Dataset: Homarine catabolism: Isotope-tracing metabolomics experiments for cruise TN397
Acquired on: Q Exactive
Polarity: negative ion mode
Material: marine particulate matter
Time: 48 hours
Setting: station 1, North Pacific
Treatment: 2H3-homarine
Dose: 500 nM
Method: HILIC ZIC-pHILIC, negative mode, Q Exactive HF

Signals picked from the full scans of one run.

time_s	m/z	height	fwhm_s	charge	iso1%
370	134.0543	6.0e4	15	-	-
370	96.0444	5.8e4	27	-	-
370	170.0465	5.4e4	11	-	-
370	243.0997	5.3e4	4	-	-
370	103.0291	4.6e4	13	-	-
371	238.1277	7.6e4	80	-	-
371	92.0130	4.8e4	9	-	-
371	93.0002	4.5e4	7	-	-
372	91.0389	2.1e5	19	-	-
373	214.0802	7.6e4	29	-	-
373	61.0055	7.2e4	12	-	-
373	222.9698	4.8e4	19	-	-
375	226.9245	4.6e4	23	-	-
376	178.0615	7.5e4	21	-	-
376	116.9334	7.2e4	63	-	-
376	61.0430	6.8e4	5	-	-
376	126.0299	6.2e4	21	-	-
377	139.0583	4.3e5	21	1	12
379	77.9684	5.9e4	13	-	-
379	80.0106	4.7e4	22	-	-
379	96.0192	4.0e4	4	-	-
380	117.0546	5.2e4	25	-	-
380	129.0547	5.1e4	24	-	-
381	237.1242	4.2e5	223	-	-
381	172.0067	2.3e5	16	-	-
381	239.1129	4.3e4	22	-	-
382	103.0291	3.9e4	6	-	-
384	165.0407	3.9e4	11	-	-
385	116.0243	2.8e5	24	-	-
385	243.0997	5.9e4	7	-	-
385	124.0588	5.4e4	15	-	-
385	137.0540	4.9e4	13	-	-
385	132.0194	4.5e4	6	-	-
385	180.0771	4.5e4	5	-	-
386	61.0010	5.3e5	10	-	-
386	115.0754	3.1e5	161	-	-
386	117.0195	1.4e5	8	-	-
386	61.0360	9.7e4	28	-	-
386	228.0887	5.6e4	7	-	-
387	97.0396	4.1e5	52	-	-
387	160.0508	1.9e5	16	-	-
387	173.0461	1.4e5	12	-	-
387	76.0028	1.4e5	9	-	-
387	211.0734	8.0e4	9	-	-
387	201.0890	6.9e4	7	-	-
387	227.1047	6.7e4	19	-	-
387	126.0663	5.9e4	9	-	-
387	131.0433	5.8e4	35	-	-
387	108.0322	5.5e4	12	-	-
387	97.0032	5.4e4	5	-	-
387	132.0387	5.4e4	14	-	-
387	149.0540	5.4e4	29	-	-
387	218.1046	5.2e4	14	-	-
387	112.0141	5.2e4	17	-	-
387	172.0702	5.1e4	5	-	-
387	191.0567	5.0e4	15	-	-
387	147.0555	4.6e4	6	-	-
387	122.0542	4.4e4	6	-	-
387	229.0843	4.0e4	8	-	-
388	129.0296	4.2e4	14	-	-
388	215.0096	4.2e4	6	-	-
388	311.1690	3.9e4	10	-	-
389	214.0802	7.0e4	11	-	-
389	96.0444	6.4e4	22	-	-
389	152.0821	4.5e4	8	-	-
390	61.0271	1.1e5	54	-	-
392	119.0344	5.3e4	10	-	-
392	141.0296	4.4e4	14	-	-
393	61.0006	5.4e5	38	-	-
393	164.0651	4.2e4	5	-	-
394	79.9562	5.5e4	34	-	-
394	248.7661	5.4e4	13	-	-
395	94.0399	9.8e4	14	-	-
395	213.0735	8.9e4	12	-	-
395	143.0354	6.2e4	6	-	-
395	115.0056	5.9e4	26	-	-
395	187.0732	5.7e4	18	-	-
396	159.0291	1.9e5	22	-	-
396	223.0733	4.8e4	6	-	-
396	147.0555	4.5e4	17	-	-
396	132.0193	4.4e4	7	-	-
398	243.0622	6.6e4	23	-	-
398	126.9861	4.2e4	12	-	-
399	137.9396	3.5e5	78	-	-
399	190.0729	1.1e5	41	-	-
399	124.0380	4.5e4	14	-	-
399	221.1545	4.2e4	23	-	-
399	170.9961	1.0e5	62	-	-
399	129.0184	6.1e4	16	-	-
400	80.0106	5.6e4	6	-	-
400	178.0726	5.4e4	11	-	-
401	61.0174	3.9e5	8	-	-
401	63.9994	1.1e5	35	-	-
402	302.0006	5.6e4	7	-	-
402	103.0389	5.2e4	8	-	-
402	215.0094	4.8e4	6	-	-
403	119.0354	7.5e4	7	-	-
403	137.0540	4.7e4	6	-	-
404	139.0616	8.2e4	17	-	-
404	239.1056	7.9e4	5	-	-
404	146.0462	7.3e4	13	-	-
404	230.1046	7.0e4	23	-	-
404	176.0822	5.6e4	36	-	-
404	137.0711	5.4e4	19	-	-
404	131.0605	5.3e4	10	-	-
404	96.0192	5.2e4	18	-	-
404	129.0296	4.1e4	13	-	-
404	180.0771	3.9e4	5	-	-
405	84.0443	7.3e4	38	-	-
405	205.0727	4.8e4	18	-	-
406	61.0019	2.5e5	5	-	-
406	110.0712	5.7e4	29	-	-
407	93.0276	7.1e4	44	-	-
407	155.0089	4.1e4	7	-	-
408	169.0975	2.1e5	145	-	-
409	61.0272	1.0e5	14	-	-
409	61.0046	8.8e4	22	-	-
410	94.0035	9.4e4	8	-	-
410	178.0615	7.0e4	29	-	-
410	151.0505	5.6e4	16	-	-
410	129.0547	5.5e4	50	-	-
410	193.0725	5.2e4	34	-	-
410	82.9598	8.2e4	16	-	-
410	83.0433	5.5e4	14	-	-
410	191.0568	5.5e4	49	-	-
410	227.1046	5.4e4	13	-	-
410	178.0726	4.7e4	5	-	-
411	188.0932	9.6e4	8	-	-
412	96.9589	3.2e5	6	-	-
412	117.0195	1.0e5	23	-	-
412	68.0242	6.6e4	16	-	-
412	93.0195	6.0e4	26	-	-
412	123.0302	5.5e4	10	-	-
412	137.0541	5.4e4	11	-	-
412	96.0443	5.4e4	6	-	-
412	103.0389	4.9e4	8	-	-
413	167.0569	1.8e5	251	-	-
413	214.0807	9.8e4	7	-	-
413	109.0049	6.2e4	9	-	-
413	134.0462	5.2e4	7	-	-
414	130.0863	2.3e5	20	-	-
414	139.0157	1.9e5	20	-	-
414	136.9475	4.8e4	8	-	-
415	155.0011	1.2e5	11	-	-
416	134.0588	5.1e4	17	-	-
416	215.0094	4.1e4	5	-	-
417	119.0341	6.1e4	35	-	-
418	226.9220	4.3e4	11	-	-
418	211.0734	4.2e4	6	-	-
419	76.9868	3.8e5	4	-	-
419	135.0666	2.4e5	12	-	-
419	135.0302	1.4e5	24	-	-
419	155.0355	4.6e4	22	-	-
420	117.0910	5.4e4	65	-	-
421	293.1764	4.4e4	6	-	-
421	235.9534	8.4e4	28	-	-
422	77.9684	6.2e4	40	-	-
422	129.0296	5.4e4	13	-	-
423	83.0432	5.4e4	13	-	-
424	61.0361	1.1e5	28	-	-
424	99.0552	7.2e4	104	-	-
424	80.0242	6.0e4	12	-	-
424	126.0298	5.2e4	22	-	-
424	116.9333	5.1e4	16	-	-
424	178.0727	4.9e4	7	-	-
425	78.9656	6.6e4	70	-	-
425	114.0549	4.1e4	11	-	-
426	107.0432	4.8e5	5	-	-
426	61.0045	9.1e4	29	-	-
426	116.0343	6.2e4	21	-	-
426	93.0446	6.0e4	38	-	-
426	85.0031	5.2e4	10	-	-
426	112.0142	4.9e4	24	-	-
426	126.9862	4.7e4	10	-	-
426	115.0026	4.3e4	13	-	-
427	95.9749	9.5e4	96	-	-
427	79.9562	5.4e4	24	-	-
427	139.0616	4.8e4	7	-	-
427	124.0416	4.1e4	11	-	-
427	152.0821	4.0e4	9	-	-
427	176.0571	3.9e4	14	-	-
428	110.0236	6.7e4	38	-	-
428	115.0057	5.3e4	16	-	-
429	213.0884	9.6e4	6	-	-
429	129.0183	5.5e4	10	-	-
429	200.0573	4.6e4	11	-	-
429	169.0514	4.5e4	9	-	-
431	172.9572	4.8e5	38	-	-
431	337.9062	4.5e4	13	-	-
431	199.1698	3.8e4	12	-	-
432	215.0094	5.6e4	6	-	-
432	208.9339	5.6e4	6	-	-
432	154.9465	1.2e5	40	-	-
432	109.9409	6.1e4	37	-	-
433	61.0174	5.3e5	9	-	-
434	248.7663	6.2e4	6	-	-
435	135.0666	1.9e5	8	-	-
435	293.1761	4.9e4	21	-	-
435	165.0407	4.2e4	5	-	-
436	131.0353	4.8e5	8	-	-
436	179.0567	1.1e5	7	-	-
436	117.0190	8.7e4	16	-	-
436	213.0887	7.6e4	5	-	-
436	193.0725	6.5e4	27	-	-
436	191.0932	5.9e4	20	-	-
436	149.0824	5.3e4	7	-	-
436	96.0443	4.8e4	5	-	-
436	226.0835	4.4e4	6	-	-
436	239.1128	3.9e4	6	-	-
437	115.0291	6.2e4	5	-	-
437	124.0433	4.1e4	9	-	-
438	66.0085	5.1e5	6	-	-
438	225.0889	1.2e5	5	-	-
438	188.0572	1.1e5	3	-	-
438	94.0035	8.9e4	4	-	-
438	203.0932	8.7e4	7	-	-
438	154.0613	7.6e4	22	-	-
438	173.9568	6.9e4	11	-	-
438	80.0242	6.9e4	5	-	-
438	150.0299	6.6e4	8	-	-
438	176.0823	5.8e4	6	-	-
438	201.0891	5.7e4	5	-	-
438	123.0302	5.5e4	6	-	-
438	125.0711	5.3e4	12	-	-
439	169.0513	5.2e4	7	-	-
439	129.0296	4.4e4	6	-	-
440	370.2169	4.0e4	7	-	-
441	162.0413	2.0e5	26	-	-
441	336.3277	4.3e4	6	-	-
442	471.9434	6.9e4	5	-	-
442	337.9063	4.6e4	14	-	-
443	93.0192	5.9e4	6	-	-
443	122.0713	6.2e4	16	-	-
445	235.1212	6.8e4	14	-	-
445	77.9684	6.1e4	26	-	-
445	165.0185	5.8e4	31	-	-
447	108.9953	5.5e4	6	-	-
448	112.0393	4.6e4	6	-	-
450	237.9092	9.2e4	9	-	-
451	61.0361	1.2e5	36	-	-
452	233.9135	8.1e4	9	-	-
452	176.0821	5.7e4	8	-	-
453	90.0086	4.6e5	4	-	-
453	61.9981	1.6e5	268	-	-
453	137.0459	1.2e5	6	-	-
453	146.0544	6.2e4	39	-	-
453	235.9113	1.8e5	7	-	-
455	155.0353	4.9e4	10	-	-
456	176.9040	7.6e4	11	-	-
456	226.9171	5.0e4	8	-	-
458	61.1153	2.8e5	21	-	-
458	301.6833	1.2e5	15	-	-
458	303.6812	1.1e5	53	-	-
458	214.0798	7.8e4	25	-	-
459	290.0069	1.1e5	44	-	-
459	174.9061	6.9e4	12	-	-
460	191.0932	7.9e4	12	-	-
462	80.9289	8.0e4	9	-	-
462	78.9305	7.0e4	8	-	-
463	61.0271	1.5e5	41	-	-
464	264.7367	8.7e4	20	-	-
464	330.8615	8.2e4	12	-	-
464	162.8401	7.6e4	21	-	-
465	80.8772	1.8e5	15	-	-
465	78.8807	1.5e5	17	-	-
465	80.9546	8.8e4	11	-	-
465	180.0521	6.3e4	8	-	-
465	122.0713	5.4e4	13	-	-
466	301.8886	2.1e5	24	-	-
466	152.0457	1.3e5	12	-	-
466	164.0457	9.9e4	26	-	-
466	256.2362	9.2e4	20	-	-
466	120.0193	7.0e4	11	-	-
467	87.0440	4.1e5	99	-	-
467	303.8865	2.1e5	33	-	-
467	135.0666	1.8e5	10	-	-
467	119.0240	1.6e5	6	-	-
467	108.0385	1.4e5	8	-	-
467	216.0888	1.0e5	10	-	-
467	78.9306	8.0e4	17	-	-
467	526.8563	7.2e4	12	-	-
467	226.9148	6.1e4	13	-	-
468	74.0235	1.9e5	95	-	-
468	98.0348	1.3e5	27	-	-
468	129.0548	9.4e4	6	-	-
468	173.0462	9.1e4	5	-	-
468	165.0774	8.6e4	11	-	-
468	84.0273	8.4e4	6	-	-
469	76.9868	4.0e5	19	-	-
469	262.7385	9.9e4	16	-	-
469	123.0189	7.4e4	6	-	-
470	100.0393	1.3e5	16	-	-
470	225.0891	1.1e5	6	-	-
470	94.0035	1.0e5	12	-	-
470	179.0567	9.6e4	20	-	-
470	201.0777	8.8e4	6	-	-
470	139.0504	8.1e4	5	-	-
470	183.0670	7.4e4	13	-	-
470	164.0821	6.1e4	9	-	-
471	292.0048	9.9e4	50	-	-
472	96.9106	1.9e5	9	-	-
472	218.8958	9.9e4	18	-	-
473	182.8243	3.4e5	41	-	-
473	117.0191	1.3e5	8	-	-
473	61.0040	1.2e5	17	-	-
473	253.8834	7.5e4	25	-	-
473	284.2676	6.9e4	21	-	-
473	124.0424	6.8e4	7	-	-
474	184.8223	1.5e5	30	-	-
474	180.8263	1.3e5	42	-	-
474	61.0367	1.2e5	10	-	-
474	101.0232	8.9e4	83	-	-
475	71.0126	9.0e4	11	-	-
475	141.0006	8.1e4	40	-	-
476	160.8422	1.5e5	18	-	-
476	301.6833	9.6e4	20	-	-
476	255.8816	8.2e4	33	-	-
476	78.9310	7.1e4	17	-	-
476	129.0547	5.1e4	14	-	-
476	220.8938	5.0e4	8	-	-
478	129.0911	1.0e5	32	-	-
478	139.0503	9.1e4	7	-	-
479	116.0706	3.1e5	11	-	-
479	180.8414	1.9e5	44	-	-
479	195.9974	1.5e5	14	-	-
479	214.0804	1.1e5	46	-	-
479	87.0187	6.9e4	10	-	-
479	305.6792	5.8e4	12	-	-
479	77.9684	5.4e4	6	-	-
480	168.0494	1.3e5	187	-	-
480	197.9953	9.6e4	13	-	-
480	277.9221	9.1e4	13	-	-
480	117.0447	5.1e4	9	-	-
480	135.9699	4.8e4	5	-	-
481	178.0714	3.6e5	13	-	-
481	155.0011	2.2e5	10	-	-
481	95.0602	9.6e4	14	-	-
481	164.0457	7.2e4	9	-	-
482	76.0028	1.4e5	7	-	-
482	148.0620	9.9e4	14	-	-
482	185.0826	8.0e4	8	-	-
482	127.0502	8.0e4	9	-	-
482	73.0157	7.7e4	23	-	-
482	85.0395	6.4e4	7	-	-
482	150.0299	5.5e4	7	-	-
482	94.0035	5.1e4	7	-	-
483	80.9534	1.6e5	5	-	-
483	78.9541	1.3e5	27	-	-
483	94.9127	1.1e5	19	-	-
483	213.0733	1.0e5	8	-	-
483	188.0932	6.9e4	10	-	-
484	178.8434	1.7e5	46	-	-
484	158.0714	6.6e4	12	-	-
484	80.0106	6.2e4	10	-	-
484	226.9138	5.1e4	7	-	-
485	84.0079	2.1e5	270	-	-
486	61.0271	1.3e5	25	-	-
486	71.0127	6.3e4	8	-	-
487	100.9845	1.1e5	91	-	-
487	267.0738	1.0e5	18	-	-
488	96.9763	4.4e5	224	-	-
488	154.0866	5.4e4	7	-	-
489	330.8615	6.9e4	31	-	-
489	78.9657	7.9e4	54	-	-
489	68.0242	5.5e4	7	-	-
489	264.7364	5.2e4	5	-	-
489	129.0299	4.9e4	18	-	-
490	332.8595	7.7e4	35	-	-
490	117.0184	6.5e4	5	-	-
490	108.0445	5.0e4	14	-	-
491	79.0289	6.5e4	21	-	-
492	76.0028	1.1e5	19	-	-
492	171.1383	5.9e4	11	-	-
496	135.0302	9.7e4	14	-	-
496	138.0186	6.8e4	83	-	-
497	159.0669	4.9e5	5	-	-
497	146.0714	4.5e5	4	-	-
497	150.0664	4.4e5	9	-	-
497	162.0665	4.4e5	4	-	-
497	108.0556	4.0e5	5	-	-
497	177.0775	3.9e5	4	-	-
497	97.0396	3.8e5	7	-	-
497	186.0779	3.7e5	6	-	-
497	160.0620	3.6e5	4	-	-
497	149.0460	3.5e5	4	-	-
497	189.0776	3.5e5	4	-	-
497	108.0192	3.4e5	5	-	-
497	200.0937	3.4e5	4	-	-
497	172.9573	3.3e5	10	-	-
497	138.0663	3.3e5	7	-	-
497	134.0714	3.3e5	5	-	-
497	121.0397	3.1e5	6	-	-
497	96.0556	3.1e5	5	-	-
497	202.0730	3.1e5	4	-	-
497	93.0082	3.0e5	16	-	-
497	172.0621	3.0e5	5	-	-
497	135.0554	2.9e5	4	-	-
497	144.0558	2.9e5	4	-	-
497	133.0397	2.7e5	4	-	-
497	161.0460	2.7e5	5	-	-
